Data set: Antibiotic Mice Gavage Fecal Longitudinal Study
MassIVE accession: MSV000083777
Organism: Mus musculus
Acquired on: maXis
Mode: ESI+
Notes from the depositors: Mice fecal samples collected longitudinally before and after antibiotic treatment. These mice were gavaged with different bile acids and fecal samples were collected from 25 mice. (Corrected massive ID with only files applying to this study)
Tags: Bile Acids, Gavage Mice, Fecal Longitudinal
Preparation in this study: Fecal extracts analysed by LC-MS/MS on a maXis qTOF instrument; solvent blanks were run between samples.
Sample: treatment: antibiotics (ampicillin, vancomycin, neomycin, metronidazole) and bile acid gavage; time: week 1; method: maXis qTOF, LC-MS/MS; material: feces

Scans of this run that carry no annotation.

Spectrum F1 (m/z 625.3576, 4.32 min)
204.977 3%
331.954 6%
393.971 6%
413.972 4%
455.985 5%
457.990 4%
475.991 4%
540.005 14%
541.007 5%
558.024 4%
622.029 100%
623.035 34%

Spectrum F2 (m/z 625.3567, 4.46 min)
393.970 7%
455.987 3%
475.997 4%
477.996 6%
540.010 11%
541.004 3%
558.024 5%
622.028 100%
623.035 44%

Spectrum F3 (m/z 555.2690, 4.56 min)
118.069 22%
144.102 23%
147.045 27%
148.001 57%
177.060 20%
184.114 20%
190.123 26%
201.129 20%
264.208 25%
371.177 38%
510.195 20%
518.212 22%
519.234 20%
536.239 100%

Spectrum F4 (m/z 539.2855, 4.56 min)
148.004 100%
149.007 9%
319.240 7%
337.255 20%
359.231 9%
395.251 31%
413.267 41%
414.272 14%
484.246 46%
485.250 19%
486.254 8%
502.260 26%
503.255 12%
520.270 16%

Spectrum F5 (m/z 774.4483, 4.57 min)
177.053 16%
193.080 7%
337.249 10%
338.252 10%
339.108 11%
462.267 100%
463.276 27%
480.276 67%
481.282 18%
482.278 8%
498.289 65%
499.292 15%
516.300 24%
517.312 9%

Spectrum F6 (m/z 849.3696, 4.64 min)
147.040 14%
177.054 100%
207.065 25%
208.062 19%
323.093 44%
324.089 14%
411.193 22%
413.279 15%
439.187 78%
440.192 22%
585.224 31%
586.231 21%
615.230 48%
616.240 19%

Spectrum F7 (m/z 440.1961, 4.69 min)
120.075 4%
121.066 3%
145.028 20%
177.055 100%
178.059 8%
179.062 4%
203.103 4%
265.155 17%
319.194 9%
323.096 4%
422.169 4%

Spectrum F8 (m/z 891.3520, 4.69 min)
167.070 13%
177.055 100%
181.051 16%
207.063 14%
209.044 8%
244.125 11%
287.102 9%
291.132 57%
292.143 13%
381.127 10%
387.142 11%
439.184 8%
591.198 11%
592.176 9%

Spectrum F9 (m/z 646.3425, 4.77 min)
145.025 15%
147.041 23%
177.054 100%
181.051 26%
211.141 19%
234.112 42%
275.178 18%
322.212 16%
450.237 24%
468.246 35%
498.258 61%
499.263 18%
571.324 23%
572.318 15%

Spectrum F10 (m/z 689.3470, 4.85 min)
116.069 11%
126.023 50%
146.060 47%
147.063 12%
159.121 13%
174.056 38%
184.080 8%
192.065 100%
287.162 9%
337.251 20%
356.270 11%
415.185 9%
462.263 20%
480.280 17%

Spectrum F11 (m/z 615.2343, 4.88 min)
145.016 5%
145.030 6%
147.047 9%
165.089 5%
169.094 5%
177.016 4%
177.055 100%
201.060 8%
215.081 8%
246.110 15%
256.059 7%
298.099 4%
359.193 7%
439.182 18%

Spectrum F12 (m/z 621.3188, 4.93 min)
124.041 21%
177.057 8%
331.957 11%
351.964 9%
393.967 21%
413.976 18%
415.971 21%
455.997 14%
457.994 8%
475.993 19%
477.990 37%
540.005 100%
541.012 15%
558.022 32%

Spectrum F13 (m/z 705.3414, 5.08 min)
148.004 14%
190.051 9%
208.059 19%
209.133 8%
211.142 5%
215.137 6%
227.149 6%
319.235 7%
337.251 37%
338.255 20%
462.267 100%
463.269 26%
464.272 12%
530.252 16%

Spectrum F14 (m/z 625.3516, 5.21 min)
130.050 5%
139.073 3%
413.977 4%
415.970 4%
455.985 5%
477.990 3%
540.003 16%
541.006 6%
558.027 3%
621.931 3%
622.028 100%
623.031 28%
625.353 5%

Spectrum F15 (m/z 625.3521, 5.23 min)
130.052 4%
159.114 4%
331.949 3%
395.963 3%
413.978 4%
415.977 5%
455.986 3%
475.986 6%
477.992 5%
540.003 15%
541.008 7%
558.016 4%
622.028 100%
623.030 35%

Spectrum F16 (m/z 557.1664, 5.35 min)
117.031 8%
121.098 7%
130.048 8%
130.089 9%
145.028 33%
145.104 8%
161.131 8%
169.048 20%
177.054 100%
178.055 10%
187.137 7%
267.198 7%
269.225 8%
285.066 8%

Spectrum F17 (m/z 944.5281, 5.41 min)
129.053 16%
141.020 12%
147.065 15%
159.027 17%
163.147 13%
177.166 13%
203.177 15%
217.195 12%
405.353 17%
423.361 87%
424.372 20%
441.370 100%
442.376 32%
599.389 24%

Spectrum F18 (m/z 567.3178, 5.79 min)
109.096 4%
116.073 6%
151.076 17%
152.079 8%
162.112 6%
198.091 71%
205.126 6%
226.087 100%
227.091 19%
229.155 8%
310.240 5%
311.180 7%
321.161 6%
339.171 8%

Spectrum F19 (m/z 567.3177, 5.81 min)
86.088 7%
151.075 23%
192.102 6%
193.156 7%
198.093 65%
199.093 7%
200.103 7%
212.094 6%
226.086 100%
227.084 10%
228.092 8%
339.174 10%
339.236 7%
340.170 7%

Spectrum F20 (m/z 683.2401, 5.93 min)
121.103 8%
133.103 7%
135.111 7%
171.114 6%
175.159 6%
184.077 8%
289.092 6%
299.140 100%
301.142 9%
349.190 8%
371.207 7%
397.109 18%
622.023 14%
681.439 7%

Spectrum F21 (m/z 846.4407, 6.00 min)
111.047 4%
119.086 100%
120.088 7%
129.053 5%
133.065 6%
135.080 30%
281.138 32%
282.142 6%
415.210 93%
416.214 36%
417.217 4%
437.193 45%
438.194 3%

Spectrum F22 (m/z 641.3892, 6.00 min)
151.075 100%
152.084 10%
165.099 18%
175.076 20%
177.056 11%
191.109 17%
205.124 8%
217.092 8%
247.099 7%
291.087 10%
389.299 7%
427.154 9%
467.313 97%
468.314 14%

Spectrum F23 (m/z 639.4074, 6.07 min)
135.113 5%
141.019 11%
151.072 11%
151.112 5%
165.091 100%
177.058 7%
191.106 8%
192.111 6%
291.089 6%
297.270 4%
424.320 6%
427.360 8%
428.356 8%
467.309 10%

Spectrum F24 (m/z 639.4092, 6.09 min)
109.104 7%
151.077 15%
151.148 7%
165.091 100%
166.094 13%
167.070 9%
191.114 11%
205.117 8%
341.128 11%
361.306 7%
410.353 7%
442.336 7%
465.289 9%
467.305 8%

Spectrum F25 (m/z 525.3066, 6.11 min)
101.058 7%
112.084 7%
126.024 7%
184.075 100%
185.080 13%
209.097 9%
269.162 49%
285.161 6%
297.156 13%
321.275 7%
332.257 8%
334.278 6%
335.217 7%
352.190 8%

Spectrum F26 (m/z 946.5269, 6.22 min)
229.154 47%
263.139 86%
315.171 70%
412.217 57%
428.259 40%
462.238 93%
525.306 42%
541.340 42%
569.333 77%
577.299 100%
716.400 82%
717.410 48%
831.462 62%
832.466 38%

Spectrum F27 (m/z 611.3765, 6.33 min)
137.028 9%
137.059 100%
137.132 8%
138.062 17%
151.074 10%
161.056 11%
163.072 6%
177.089 21%
203.070 7%
233.080 11%
277.072 17%
368.301 6%
399.331 6%
417.348 7%

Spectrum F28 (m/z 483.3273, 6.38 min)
79.057 4%
86.092 9%
104.107 21%
124.999 12%
135.118 7%
144.100 5%
184.074 100%
185.075 7%
189.038 3%
189.164 3%
299.203 3%
299.256 6%
308.293 22%
309.294 5%

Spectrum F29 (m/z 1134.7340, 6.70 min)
104.112 4%
184.074 6%
263.235 4%
296.200 6%
409.355 4%
425.316 4%
444.316 4%
496.222 5%
496.337 100%
497.342 23%
498.346 5%
518.315 24%
519.318 5%

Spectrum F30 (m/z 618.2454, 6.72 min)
104.105 20%
135.121 18%
165.092 44%
191.108 20%
305.986 25%
393.965 32%
413.977 18%
415.975 18%
455.981 27%
476.006 24%
477.986 87%
478.336 22%
540.005 100%
558.026 29%

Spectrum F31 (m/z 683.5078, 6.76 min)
142.982 4%
151.089 5%
153.090 4%
196.133 4%
214.149 4%
232.104 5%
251.173 4%
280.161 4%
319.228 5%
471.325 4%
501.367 5%
622.000 7%
683.502 100%

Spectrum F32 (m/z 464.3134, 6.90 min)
98.982 10%
124.997 8%
136.113 5%
140.070 5%
155.010 10%
157.101 6%
176.114 5%
196.207 7%
242.189 5%
292.303 100%
293.307 14%
310.306 34%
390.272 15%
446.302 9%

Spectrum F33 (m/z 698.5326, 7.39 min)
137.132 7%
167.075 5%
187.086 6%
221.228 5%
269.121 6%
346.230 12%
346.271 100%
347.147 6%
347.227 17%
347.275 34%
348.276 12%
349.234 8%
349.288 5%
375.249 31%

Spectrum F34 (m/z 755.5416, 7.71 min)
377.263 29%
378.267 7%
401.200 4%
401.265 100%
402.269 22%
403.275 4%

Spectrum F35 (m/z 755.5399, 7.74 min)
116.068 3%
377.204 3%
377.267 18%
378.267 8%
401.266 100%
402.271 30%
403.274 4%

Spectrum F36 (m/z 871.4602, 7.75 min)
162.905 40%
184.071 4%
377.212 6%
377.267 100%
378.268 41%
391.203 6%
399.175 5%
401.262 7%
453.254 5%
490.191 4%
509.306 4%
517.179 8%
663.137 5%
868.563 7%

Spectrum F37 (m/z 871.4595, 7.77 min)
112.112 3%
148.060 4%
162.906 15%
163.905 4%
187.038 3%
214.117 4%
244.128 5%
327.182 3%
346.192 3%
377.267 100%
378.263 15%
404.134 3%
517.181 3%
517.300 4%

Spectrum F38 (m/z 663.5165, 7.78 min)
95.032 5%
137.134 5%
179.141 6%
269.248 5%
302.307 5%
306.255 6%
307.184 6%
309.238 43%
338.237 6%
377.201 8%
377.269 100%
378.237 6%
378.276 23%
495.311 5%

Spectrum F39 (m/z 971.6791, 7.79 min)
199.020 100%
200.012 8%
204.056 6%
205.155 6%
217.037 7%
377.265 73%
378.274 17%
379.295 6%
441.326 5%
459.383 22%
460.381 7%
617.406 52%
618.398 16%
619.410 9%

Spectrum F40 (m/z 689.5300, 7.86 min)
134.999 4%
184.878 4%
191.121 4%
205.019 4%
259.059 4%
282.278 4%
302.845 4%
331.225 9%
332.218 8%
333.231 6%
335.256 16%
336.258 5%
377.267 100%
378.269 32%

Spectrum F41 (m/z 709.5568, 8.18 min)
289.119 3%
351.261 7%
353.150 4%
353.265 100%
354.269 25%
377.258 5%
379.280 83%
380.281 25%
561.264 4%

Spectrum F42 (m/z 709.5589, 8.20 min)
353.266 100%
354.268 20%
379.282 87%
380.288 22%
381.286 5%

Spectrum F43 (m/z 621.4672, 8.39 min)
204.975 11%
269.939 13%
337.234 40%
353.960 10%
393.972 21%
413.979 17%
415.969 27%
455.993 15%
475.992 22%
477.986 63%
540.008 100%
541.009 14%
558.020 30%
621.461 47%

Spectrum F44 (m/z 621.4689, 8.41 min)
289.938 12%
290.014 9%
337.236 45%
353.958 15%
393.975 21%
413.975 12%
415.973 16%
455.983 22%
476.000 16%
477.988 24%
540.006 100%
558.016 25%
559.018 14%
621.473 65%

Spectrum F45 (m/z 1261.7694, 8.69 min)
186.079 11%
204.085 21%
205.087 4%
366.140 100%
367.149 13%
603.385 5%

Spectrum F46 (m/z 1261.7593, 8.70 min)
181.090 3%
186.078 9%
187.074 4%
204.084 14%
315.195 4%
366.137 100%
367.144 20%
368.146 5%
369.239 4%
493.162 3%

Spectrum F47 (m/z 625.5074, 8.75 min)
331.949 6%
371.957 4%
373.966 4%
477.991 4%
540.004 12%
540.998 4%
558.035 7%
565.364 3%
621.937 3%
622.030 100%
622.956 3%
623.035 21%

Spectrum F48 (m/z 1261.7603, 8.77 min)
186.075 8%
204.087 15%
366.139 100%
367.144 23%
368.145 4%

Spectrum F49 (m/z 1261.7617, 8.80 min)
138.053 4%
186.076 3%
204.088 16%
366.139 100%
367.142 21%
368.142 5%

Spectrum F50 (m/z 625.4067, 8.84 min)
186.014 4%
217.031 5%
301.224 4%
413.975 4%
415.981 4%
475.994 6%
477.983 7%
540.005 13%
541.003 6%
622.029 100%
622.174 3%
623.030 34%
623.410 4%
623.456 4%

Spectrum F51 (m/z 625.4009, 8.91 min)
97.101 4%
158.972 4%
177.054 5%
199.027 5%
268.973 5%
393.968 4%
413.976 5%
415.962 6%
457.979 5%
539.992 12%
541.001 7%
558.021 5%
622.032 100%
623.041 34%

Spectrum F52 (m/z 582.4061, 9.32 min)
135.113 3%
165.090 4%
185.133 11%
187.149 3%
197.131 6%
199.145 3%
203.141 4%
213.105 3%
227.118 3%
269.104 4%
286.131 29%
299.139 100%
300.142 10%

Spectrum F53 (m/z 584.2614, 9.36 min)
121.101 7%
221.152 8%
235.203 7%
285.244 12%
286.132 22%
297.249 5%
299.140 100%
300.140 22%
352.238 5%
365.241 6%
404.315 7%
412.294 6%
504.357 15%
584.258 14%

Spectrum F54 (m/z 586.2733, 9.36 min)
147.119 5%
221.156 13%
235.205 7%
237.167 5%
251.177 6%
253.215 9%
286.133 17%
299.139 100%
300.141 19%
352.241 6%
365.254 5%
504.359 13%
584.263 9%
584.427 5%

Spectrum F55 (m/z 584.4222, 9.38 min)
133.099 9%
217.195 13%
221.155 20%
222.157 8%
235.200 10%
253.223 11%
285.245 14%
286.133 22%
287.135 7%
299.139 100%
300.145 27%
352.239 16%
491.351 9%
504.369 14%

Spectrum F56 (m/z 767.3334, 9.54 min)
99.082 7%
103.077 7%
115.073 6%
117.093 8%
133.089 14%
147.100 8%
157.124 6%
175.134 6%
177.054 8%
184.076 6%
233.171 9%
599.430 100%
600.432 40%
601.432 12%

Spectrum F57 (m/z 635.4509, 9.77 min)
95.088 6%
107.086 5%
117.032 10%
145.028 28%
165.083 5%
177.031 15%
177.054 100%
178.058 10%
317.214 6%
633.482 8%

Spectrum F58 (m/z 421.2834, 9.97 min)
235.084 4%
238.083 3%
239.076 7%
247.089 3%
251.081 100%
252.083 19%
253.087 3%
305.135 4%
308.150 10%
309.160 3%
321.163 26%
322.172 6%
350.196 10%

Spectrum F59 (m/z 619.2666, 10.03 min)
118.092 9%
227.961 13%
269.943 9%
274.934 10%
275.205 9%
311.950 12%
331.947 22%
415.970 18%
455.990 13%
477.987 19%
494.000 10%
539.998 100%
558.017 15%
558.046 14%

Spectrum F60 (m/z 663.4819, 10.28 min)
111.118 4%
117.033 4%
133.102 4%
145.030 20%
146.023 7%
149.058 6%
174.132 4%
177.054 100%
178.058 15%
179.058 4%
247.165 4%
327.339 5%
351.214 3%
509.330 3%

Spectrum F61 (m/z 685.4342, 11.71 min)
80.945 2%
132.982 2%
135.003 2%
189.894 2%
198.864 3%
216.925 6%
218.921 5%
254.819 2%
453.209 2%
495.271 2%
683.571 2%
685.435 100%

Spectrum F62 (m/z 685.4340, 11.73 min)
106.975 1%
123.045 1%
176.067 1%
196.863 1%
197.978 1%
216.921 3%
218.915 2%
222.880 1%
226.941 1%
271.205 1%
325.203 1%
374.987 1%
610.395 1%
685.435 100%

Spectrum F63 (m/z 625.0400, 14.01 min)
475.999 3%
477.993 5%
540.004 13%
558.011 6%
622.029 100%
623.030 34%
